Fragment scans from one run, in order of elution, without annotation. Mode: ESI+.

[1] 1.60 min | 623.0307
**MAIN PEAKS [over 25%]** 126.0013, 147.1212, 539.9957, 540.0336, 623.0252
**OTHER PEAKS [up to 25%]** 120.0817, 207.9803, 300.9221, 331.9550, 344.9437, 361.1900, 394.9700, 399.1328, 437.0816, 457.9753, 468.9128, 477.9868, 519.9871, 527.0959, 541.0375, 558.0201, 619.9863

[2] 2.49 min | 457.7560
**MAIN PEAKS [over 25%]** 126.0544, 127.0842, 130.0472, 147.0762, 167.1160, 195.1136, 215.1405, 217.0808, 244.1268, 283.1712, 312.1769, 312.6809, 360.7053, 361.2024, 380.2233, 409.2286, 409.7251, 457.7592
**OTHER PEAKS [up to 25%]** 136.8364, 161.0963, 392.1068, 410.2327

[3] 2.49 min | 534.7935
**MAIN PEAKS [over 25%]** 127.0878, 155.0797, 244.1265, 409.2306
**OTHER PEAKS [up to 25%]** 112.0480, 128.0916, 167.0309, 252.1315, 275.1047, 278.1264, 302.6725, 349.1881, 360.7132, 377.1378, 396.7375, 429.2251, 457.7517, 459.2690, 504.7430, 505.7349, 507.2828, 532.2833

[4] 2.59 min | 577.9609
**MAIN PEAKS [over 25%]** 127.0859, 155.0816
**OTHER PEAKS [up to 25%]** 129.1082, 156.0777, 219.1308, 244.0993, 252.1003, 252.1338, 272.1358, 305.0532, 360.1367, 362.1501, 366.1785, 380.1696, 419.2439, 421.6936, 425.2523, 429.1348, 452.2335, 487.7638, 517.9537, 576.2723

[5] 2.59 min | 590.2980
**MAIN PEAKS [over 25%]** 244.1261
**OTHER PEAKS [up to 25%]** 112.0566, 127.0849, 128.0916, 129.0992, 133.0658, 157.0995, 185.0927, 195.1109, 226.1152, 233.1636, 234.0902, 245.1339, 283.1916, 309.1461, 344.1774, 372.0559, 383.2463, 400.6989, 483.9722, 523.1692, 587.3148

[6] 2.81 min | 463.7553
**MAIN PEAKS [over 25%]** 215.1379, 216.1438
**OTHER PEAKS [up to 25%]** 85.0400, 102.0576, 129.1045, 136.0718, 147.1144, 148.0798, 201.1219, 217.1203, 221.1303, 235.1090, 243.1045, 326.6524, 342.1765, 360.2196, 366.1442, 374.1752, 411.2803, 414.2081, 426.2571, 443.7600

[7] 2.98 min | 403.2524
**MAIN PEAKS [over 25%]** 110.0723, 115.0857, 173.1262, 201.1195
**OTHER PEAKS [up to 25%]** 120.0828, 122.0303, 129.1011, 136.0714, 143.1201, 144.1215, 152.0651, 158.1381, 166.0998, 181.1035, 198.0820, 203.1368, 217.1521, 219.1202, 226.1122, 233.1103, 242.1509, 251.0751

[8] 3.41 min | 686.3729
**MAIN PEAKS [over 25%]** 187.1065, 229.1520, 244.0901, 327.1258, 345.1377, 440.2119
**OTHER PEAKS [up to 25%]** 110.0727, 201.1190, 242.1846, 243.1421, 284.1621, 301.1140, 319.1832, 328.1278, 342.2371, 346.1366, 356.2201, 397.2900, 413.2212, 430.2240, 441.2199, 458.2303

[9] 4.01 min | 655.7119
**MAIN PEAKS [over 25%]** 215.1382
**OTHER PEAKS [up to 25%]** 104.0555, 110.9442, 120.0795, 124.0765, 133.0854, 177.1163, 182.0809, 198.2359, 199.1184, 239.1414, 243.1510, 247.1566, 248.1419, 272.2932, 341.2177, 351.1849, 352.1690, 423.7616, 427.2509, 566.8085, 592.2742

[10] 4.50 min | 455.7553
**MAIN PEAKS [over 25%]** 120.0841, 169.1323, 229.1529, 230.1567, 231.1088, 259.1075, 373.1483
**OTHER PEAKS [up to 25%]** 136.0726, 140.0675, 152.0538, 156.0728, 170.1360, 173.1306, 183.1519, 186.0876, 231.1556, 259.1551, 316.1286, 325.1829, 345.1513, 417.2765, 426.3231

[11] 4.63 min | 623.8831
**MAIN PEAKS [over 25%]** 622.0265
**OTHER PEAKS [up to 25%]** 129.0992, 132.0953, 143.1151, 175.0871, 187.1432, 215.1375, 222.0861, 233.0885, 307.2617, 312.1907, 321.2430, 325.7190, 338.1987, 339.0363, 383.2734, 384.2041, 416.9961, 437.2227, 488.3154, 622.1442, 622.2549

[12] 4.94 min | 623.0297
**MAIN PEAKS [over 25%]** 120.0784, 134.0673, 277.1130, 540.0090, 620.5948, 623.0289
**OTHER PEAKS [up to 25%]** 116.0836, 175.0976, 184.0657, 201.1232, 202.1309, 203.0787, 213.1024, 217.0670, 232.0963, 266.1388, 282.1420, 361.1897, 423.9782, 520.1680, 594.7824, 614.3169

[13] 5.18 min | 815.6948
**MAIN PEAKS [over 25%]** 184.0728, 185.0794
**OTHER PEAKS [up to 25%]** 110.9632, 129.1017, 136.9414, 137.0763, 138.0508, 161.0135, 190.0468, 197.0430, 240.1665, 269.2224, 283.1385, 400.1785, 459.2104, 491.2549, 510.2655, 540.9966, 546.6984, 628.5245, 651.0991, 696.2050

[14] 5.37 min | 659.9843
**MAIN PEAKS [over 25%]** 244.2624
**OTHER PEAKS [up to 25%]** 116.8559, 132.1012, 184.0766, 195.0860, 211.1310, 228.1523, 244.1129, 245.0766, 250.1248, 259.1038, 263.1349, 272.3424, 280.1357, 281.1747, 315.2362, 348.9423, 371.9754, 377.1998, 425.2236, 549.8065, 569.1913

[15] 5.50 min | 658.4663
**MAIN PEAKS [over 25%]** 244.2614, 245.2659
**OTHER PEAKS [up to 25%]** 96.9193, 104.0535, 159.0920, 185.0948, 187.0742, 203.0987, 242.1386, 244.1161, 249.1701, 262.1718, 280.2657, 281.0682, 284.8734, 318.2043, 319.1802, 437.1939, 446.9988, 472.3152, 520.0732, 549.3035

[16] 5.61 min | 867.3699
**MAIN PEAKS [over 25%]** 453.1659, 454.1712
**OTHER PEAKS [up to 25%]** 455.1645, 456.1666

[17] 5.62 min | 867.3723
**MAIN PEAKS [over 25%]** 453.1674, 454.1704
**OTHER PEAKS [up to 25%]** 159.0797, 217.0733, 217.1261, 235.1288, 244.2639, 249.1641, 311.2472, 382.0804, 404.8964, 409.3925, 437.1999, 441.8534, 453.2383, 454.2263, 454.2952, 455.1722, 456.7473, 542.7549, 599.0525, 800.4352

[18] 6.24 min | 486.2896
**MAIN PEAKS [over 25%]** 313.2730, 314.2742
**OTHER PEAKS [up to 25%]** 95.0866, 98.9829, 104.1086, 105.1155, 110.1208, 125.0005, 130.8919, 133.0658, 155.0111, 173.0187, 196.7944, 212.0418, 219.2146, 243.0612, 244.1253, 280.9715, 285.1518, 315.2737, 316.2747, 443.2520

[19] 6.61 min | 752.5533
**MAIN PEAKS [over 25%]** 184.0708, 361.2701, 390.2667, 613.5580
**OTHER PEAKS [up to 25%]** 119.0838, 155.0066, 164.0438, 201.1682, 203.1409, 292.2983, 339.2191, 339.2945, 362.2740, 363.2845, 364.2708, 389.3017, 390.3127, 418.3061, 457.4091, 505.2788, 611.5389, 697.4714

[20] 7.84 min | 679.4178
**MAIN PEAKS [over 25%]** 184.0723, 679.4153
**OTHER PEAKS [up to 25%]** 185.0742, 196.0615, 269.1206, 295.7922, 324.1876, 363.0999, 379.2794

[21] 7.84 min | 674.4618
**MAIN PEAKS [over 25%]** 184.0728, 267.1220, 323.1836, 379.2494, 415.1703, 433.1849, 527.2998
**OTHER PEAKS [up to 25%]** 268.1237, 316.2037, 324.1890, 336.2128, 364.2561, 379.2774, 416.1816, 434.1893, 471.2286, 472.2365, 488.4733, 489.2480, 490.2503, 528.3022, 545.3189

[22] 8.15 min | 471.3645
**MAIN PEAKS [over 25%]** 471.3668
**OTHER PEAKS [up to 25%]** 107.0862, 116.0494, 123.1152, 152.1150, 172.1120, 184.0803, 189.1707, 197.1375, 208.0719, 209.9744, 228.0142, 229.1321, 231.9601, 278.1995, 295.2012, 297.3431, 306.1269, 371.1592, 396.3379, 401.2402, 414.7788

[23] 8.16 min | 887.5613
**MAIN PEAKS [over 25%]** 184.0728, 283.0187, 339.2832, 341.3011, 626.5174, 627.5324, 628.5405, 629.5463, 630.5529
**OTHER PEAKS [up to 25%]** 105.0676, 123.0843, 125.1304, 257.7936, 269.2237, 270.2274, 342.3046, 395.3176, 625.5101, 627.1919, 756.5352, 772.6228, 829.5668

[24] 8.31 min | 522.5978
**MAIN PEAKS [over 25%]** 522.5921
**OTHER PEAKS [up to 25%]** 150.0653, 155.0045, 183.8585, 184.0652, 198.9926, 221.1219, 237.1479, 254.2475, 256.2612, 266.1718, 270.3143, 272.2871, 322.3419, 326.2724, 350.3777, 360.3297, 463.3045, 465.4077, 481.5142, 506.5590, 520.4185

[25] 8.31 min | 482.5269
**MAIN PEAKS [over 25%]** 480.5117, 480.5469, 482.5273
**OTHER PEAKS [up to 25%]** 121.1012, 123.1154, 135.1238, 172.1097, 181.0875, 201.2280, 219.0253, 226.2581, 240.2309, 254.2773, 256.2607, 258.2842, 321.3114, 339.2881, 340.3082, 347.2925, 464.5399, 465.5288, 478.4919

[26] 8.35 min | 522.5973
**MAIN PEAKS [over 25%]** 368.3945, 522.5965
**OTHER PEAKS [up to 25%]** 111.1180, 124.9992, 133.0818, 140.0734, 176.9093, 184.0716, 191.0315, 283.2718, 293.1045, 303.0981, 321.3107, 339.3072, 348.3595, 350.3671, 377.2730, 435.2174, 462.4439, 480.2839, 502.7846, 507.5431

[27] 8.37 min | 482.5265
**MAIN PEAKS [over 25%]** 465.5140, 480.5148, 482.5283
**OTHER PEAKS [up to 25%]** 124.0875, 171.0652, 194.1514, 226.0823, 226.2599, 228.2303, 228.2634, 230.2407, 240.2585, 254.2822, 258.2808, 268.2639, 272.2834, 286.3076, 294.2730, 322.3484, 334.7749, 339.2780, 455.0701

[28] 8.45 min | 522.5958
**MAIN PEAKS [over 25%]** 522.5945
**OTHER PEAKS [up to 25%]** 124.0985, 141.1033, 152.0658, 164.0030, 165.0790, 184.0740, 184.1519, 202.1675, 221.1154, 226.1777, 243.0671, 244.2679, 264.1900, 270.3356, 271.3235, 350.3735, 350.4007, 368.3870, 400.2410, 520.4397, 520.5983

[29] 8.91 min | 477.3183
**MAIN PEAKS [over 25%]** 153.0541, 171.0654, 305.1659, 477.3129
**OTHER PEAKS [up to 25%]** 125.0599, 126.0645, 135.0488, 136.0495, 154.0654, 172.0691, 228.2335, 242.2810, 252.0905, 256.2542, 284.3302, 306.1398, 336.2607, 362.1881, 363.2001, 365.1935, 366.1884, 418.3055

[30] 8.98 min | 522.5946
**MAIN PEAKS [over 25%]** 522.5944
**OTHER PEAKS [up to 25%]** 97.0640, 159.1195, 182.1478, 184.0736, 184.1006, 223.1625, 240.0888, 244.2927, 254.2495, 255.2559, 268.2886, 362.1913, 363.1906, 419.3004, 441.9229, 447.3259, 459.6649, 480.5100, 489.1190, 520.3949, 520.5764

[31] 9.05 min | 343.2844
**MAIN PEAKS [over 25%]** 184.0732, 264.2671, 284.2950
**OTHER PEAKS [up to 25%]** 106.0644, 125.0012, 142.0900, 156.9209, 185.0760, 187.1125, 207.1729, 214.2011, 225.0974, 228.1917, 254.2923, 256.2580, 265.2673, 285.2983, 286.2643, 296.1793, 301.1880, 312.3388, 341.3436

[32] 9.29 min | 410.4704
**MAIN PEAKS [over 25%]** 410.4697
**OTHER PEAKS [up to 25%]** 105.0735, 124.9990, 126.0055, 140.0120, 158.1503, 170.0940, 184.0770, 186.2193, 233.1874, 237.8761, 242.2795, 244.2614, 256.1679, 264.2689, 269.1496, 272.2664, 272.2894, 375.3713, 394.2741, 394.3846, 408.4566

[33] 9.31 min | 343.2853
**MAIN PEAKS [over 25%]** 184.0724, 264.2657, 341.3562
**OTHER PEAKS [up to 25%]** 81.0714, 124.9993, 126.0036, 143.0083, 183.0802, 185.0730, 189.1599, 240.2274, 256.2593, 264.1614, 264.3068, 265.2702, 285.2863, 285.3333, 307.2445, 308.2558, 340.3434, 341.2546, 343.2882

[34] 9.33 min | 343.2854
**MAIN PEAKS [over 25%]** 184.0737, 264.2665, 341.3602
**OTHER PEAKS [up to 25%]** 107.0864, 122.1030, 133.1028, 185.0762, 191.0650, 240.2344, 243.1330, 256.2582, 265.2716, 267.0743, 271.3238, 273.2558, 281.2454, 284.2972, 288.2996, 299.1838, 340.3592, 340.4221, 341.4131

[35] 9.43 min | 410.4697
**MAIN PEAKS [over 25%]** 410.4682
**OTHER PEAKS [up to 25%]** 112.0544, 144.1632, 147.0390, 153.0946, 158.1525, 158.1880, 183.1498, 184.0736, 186.2209, 191.1385, 214.2568, 242.2811, 254.2439, 264.2755, 265.2703, 270.3056, 273.2976, 285.0072, 335.2803, 377.3616, 390.3571

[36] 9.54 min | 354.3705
**MAIN PEAKS [over 25%]** 125.0003, 184.0716, 264.2690
**OTHER PEAKS [up to 25%]** 84.8989, 89.0697, 91.0522, 95.0885, 98.9859, 100.0791, 123.0777, 124.1074, 156.1422, 166.0623, 166.1561, 170.1954, 185.0764, 193.0755, 264.3130, 265.2751, 301.1426, 323.3484, 352.3555

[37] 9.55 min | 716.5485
**MAIN PEAKS [over 25%]** 184.0728
**OTHER PEAKS [up to 25%]** 131.0670, 183.9929, 185.0773, 278.1596, 339.2871, 340.2929, 378.2713, 480.3333, 556.5350, 575.5074, 576.5005, 577.5246, 578.5194, 618.9371, 698.5500, 703.5661, 714.5527

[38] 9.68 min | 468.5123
**MAIN PEAKS [over 25%]** 468.5092
**OTHER PEAKS [up to 25%]** 95.0884, 123.1194, 184.0709, 240.2639, 241.2729, 244.2654, 254.2795, 259.2807, 269.3031, 272.3125, 288.1938, 291.9788, 294.7570, 312.9037, 349.7034, 392.1576, 415.3740, 425.3254, 429.3236, 451.5009, 466.5317

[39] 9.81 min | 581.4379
**MAIN PEAKS [over 25%]** 581.4378
**OTHER PEAKS [up to 25%]** 132.9902, 133.0865, 137.0017, 172.0729, 187.1150, 195.1721, 239.1537, 240.2689, 254.2817, 255.2915, 256.2602, 257.3056, 274.0970, 282.3148, 283.3112, 304.2726, 311.3029, 311.3485, 493.5791, 536.6034, 579.4252

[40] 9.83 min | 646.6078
**MAIN PEAKS [over 25%]** 262.2503, 264.2679, 265.2683, 280.2589, 282.2767
**OTHER PEAKS [up to 25%]** 48.9818, 166.0895, 167.1641, 252.2680, 254.2560, 263.2561, 278.2849, 281.2639, 283.2760, 287.3133, 322.1655, 336.3542, 378.2206, 406.2235, 451.4505, 582.4449, 628.5912

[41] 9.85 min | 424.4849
**MAIN PEAKS [over 25%]** 424.4834
**OTHER PEAKS [up to 25%]** 93.0181, 101.0561, 111.1221, 124.1051, 126.1038, 138.1309, 156.1819, 171.1951, 198.2200, 199.2220, 202.2184, 209.1340, 226.2539, 228.2691, 235.1983, 247.1688, 254.2793, 255.2814, 257.3053, 338.3556, 408.4516

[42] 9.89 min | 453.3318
**MAIN PEAKS [over 25%]** 187.0366
**OTHER PEAKS [up to 25%]** 64.8917, 176.1143, 186.2213, 186.9027, 187.1746, 188.0403, 198.2192, 205.0443, 226.2510, 233.1968, 250.2063, 254.2818, 255.2858, 258.2782, 265.9734, 276.2763, 282.3141, 283.3201, 286.3103, 288.1569, 436.4867

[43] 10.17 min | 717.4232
**MAIN PEAKS [over 25%]** 184.0729, 497.2783
**OTHER PEAKS [up to 25%]** 185.0761, 193.1562, 293.2825, 339.2827, 378.2789, 441.2193, 497.3440, 498.2796, 575.5012, 576.5041, 578.5152, 717.4240

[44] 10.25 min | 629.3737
**MAIN PEAKS [over 25%]** 629.3724
**OTHER PEAKS [up to 25%]** 104.0761, 113.0925, 117.0870, 137.0710, 179.1298, 254.2483, 261.1469, 262.2477, 263.2488, 264.2655, 266.2806, 267.2956, 279.1961, 333.2685, 439.7969, 441.2013, 554.3335, 560.5104, 583.4232, 621.8459, 626.6833

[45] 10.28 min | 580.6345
**MAIN PEAKS [over 25%]** 254.2849, 255.2868, 256.2634, 282.2791, 282.3136, 283.3192, 492.5496, 493.5593, 510.5576
**OTHER PEAKS [up to 25%]** 109.1014, 125.0997, 153.0534, 225.0769, 253.1748, 266.2844, 267.2879, 284.2933, 312.3235, 520.5791, 520.6415, 522.5679, 580.6320

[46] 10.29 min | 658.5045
**MAIN PEAKS [over 25%]** 225.0766, 658.5015
**OTHER PEAKS [up to 25%]** 166.0985, 167.1272, 189.0489, 197.0802, 207.0646, 225.1089, 226.0791, 243.0875, 244.0892, 269.1421, 320.2021, 330.2643, 337.2036, 338.2014, 355.2149, 358.2741, 467.3336, 546.3737, 549.3325, 656.4865

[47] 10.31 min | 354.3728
**MAIN PEAKS [over 25%]** 354.3722
**OTHER PEAKS [up to 25%]** 93.0704, 100.1137, 102.0923, 112.1107, 116.1098, 125.0010, 126.1312, 137.0650, 137.0999, 184.0738, 185.0738, 187.2217, 254.2515, 264.2672, 266.2859, 267.2826, 284.2977, 285.2906, 298.3078, 336.3671, 337.1700

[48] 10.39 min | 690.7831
**MAIN PEAKS [over 25%]** 184.0716, 282.3121, 482.5284, 494.5552, 690.7812
**OTHER PEAKS [up to 25%]** 111.1178, 162.0385, 173.1354, 175.1315, 178.9905, 184.1123, 264.2674, 325.3380, 424.4705, 438.4917, 439.5026, 495.5673, 496.5622, 550.4348, 687.5076, 688.6843, 688.7709

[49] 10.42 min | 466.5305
**MAIN PEAKS [over 25%]** 111.1471, 226.2485, 228.2254, 240.2624, 242.2849, 255.2811, 258.2784, 279.2642, 366.6534, 464.4030, 464.5167, 466.5284
**OTHER PEAKS [up to 25%]** 181.1162, 244.2658, 255.2589, 257.2681, 268.2926, 272.2533, 272.2999, 424.8580, 451.4685, 464.5658

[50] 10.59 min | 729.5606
**MAIN PEAKS [over 25%]** 184.0735, 337.2737
**OTHER PEAKS [up to 25%]** 151.1437, 263.2388, 305.2832, 307.3036, 338.2773, 339.2897, 339.3339, 347.3040, 362.4462, 363.3323, 365.2710, 365.3318, 392.2940, 513.5222, 529.7977, 543.4832, 569.5297, 587.5439, 589.5590, 666.4872

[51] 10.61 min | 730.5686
**MAIN PEAKS [over 25%]** 184.0727, 185.0751, 337.2717, 339.2883
**OTHER PEAKS [up to 25%]** 109.0994, 119.0843, 125.0002, 125.1375, 146.9818, 149.9803, 247.2480, 265.1905, 307.2983, 308.3003, 313.2850, 314.2780, 334.9906, 338.2799, 341.2922, 392.2911, 587.5432, 588.5441

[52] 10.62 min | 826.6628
**MAIN PEAKS [over 25%]** 184.0722
**OTHER PEAKS [up to 25%]** 105.0680, 105.1108, 159.0774, 173.2148, 186.0764, 186.1569, 195.0116, 207.9952, 222.0188, 224.0731, 297.0939, 307.2244, 337.1479, 339.2937, 353.1556, 387.2975, 438.4928, 477.3193, 756.5485, 796.6955, 824.6271

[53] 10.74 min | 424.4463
**MAIN PEAKS [over 25%]** 242.2464, 424.4493
**OTHER PEAKS [up to 25%]** 91.8922, 99.0795, 116.1068, 147.0483, 149.0387, 151.0743, 172.1635, 184.2120, 200.1979, 202.1161, 214.2133, 228.0945, 230.2490, 240.3039, 257.2664, 294.3130, 296.3249, 315.1222, 318.1534, 422.4517

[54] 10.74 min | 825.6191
**MAIN PEAKS [over 25%]** 184.0730
**OTHER PEAKS [up to 25%]** 125.9986, 166.0967, 184.0085, 192.9368, 214.1564, 236.0307, 242.2800, 304.1883, 313.3287, 388.2813, 438.4977, 443.2102, 483.5304, 488.4456, 490.3013, 494.5574, 604.4278, 628.5262, 822.6196, 823.5780, 823.6447

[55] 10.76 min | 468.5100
**MAIN PEAKS [over 25%]** 466.5285, 468.5109
**OTHER PEAKS [up to 25%]** 112.1195, 169.1568, 198.0452, 226.2509, 238.2411, 240.2303, 240.2639, 241.2176, 241.2666, 244.2622, 254.2796, 258.2762, 268.3008, 272.2920, 273.2960, 336.3546, 425.9692, 435.1794, 463.1873, 466.4915

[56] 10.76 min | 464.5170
**MAIN PEAKS [over 25%]** 464.5165
**OTHER PEAKS [up to 25%]** 123.1205, 124.0497, 195.1022, 206.0351, 212.2354, 214.2539, 217.0814, 224.2386, 226.2580, 230.0956, 236.1930, 240.2770, 242.2793, 244.2646, 255.2843, 272.2861, 312.3166, 352.3959, 420.3754, 425.4442, 462.5032

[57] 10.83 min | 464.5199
**MAIN PEAKS [over 25%]** 464.5178
**OTHER PEAKS [up to 25%]** 84.9285, 97.1016, 124.0901, 167.8212, 169.1603, 171.1412, 179.1882, 188.1065, 212.2365, 214.2530, 242.1300, 242.2538, 242.2841, 283.2828, 310.3121, 404.3533, 417.1478, 424.4580, 427.1866, 462.4664, 462.5019

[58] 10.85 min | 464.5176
**MAIN PEAKS [over 25%]** 464.5179
**OTHER PEAKS [up to 25%]** 111.1140, 121.0990, 124.0877, 137.0554, 166.1001, 179.0683, 191.1748, 197.2048, 252.2643, 254.2890, 256.2733, 270.3194, 272.2871, 280.2959, 281.3052, 338.3346, 373.3075, 410.3544, 424.4533, 450.5049, 459.8282

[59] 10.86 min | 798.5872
**MAIN PEAKS [over 25%]** 184.0728
**OTHER PEAKS [up to 25%]** 112.0673, 124.9989, 144.9595, 176.9969, 185.0737, 253.0695, 258.1069, 274.2817, 276.7497, 305.1926, 307.2588, 327.1412, 379.2841, 385.2805, 421.2903, 438.4986, 459.2499, 502.5019, 656.5569, 796.6089, 798.5878

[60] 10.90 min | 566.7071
**MAIN PEAKS [over 25%]** 282.3551
**OTHER PEAKS [up to 25%]** 113.0882, 139.1083, 141.1461, 149.0461, 153.1451, 254.3213, 256.3000, 264.3041, 284.3372, 286.2570, 286.3529, 301.3438, 438.5290, 441.0637, 520.6622, 521.6608, 524.3953, 563.6027, 564.6860, 566.6989, 566.7061

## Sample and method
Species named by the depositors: Pseudomonas aeruginosa group
Acquired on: maXis
Material: sputum (uncultured)
Health: cystic fibrosis
Dataset: WinCF pH Experiments
MassIVE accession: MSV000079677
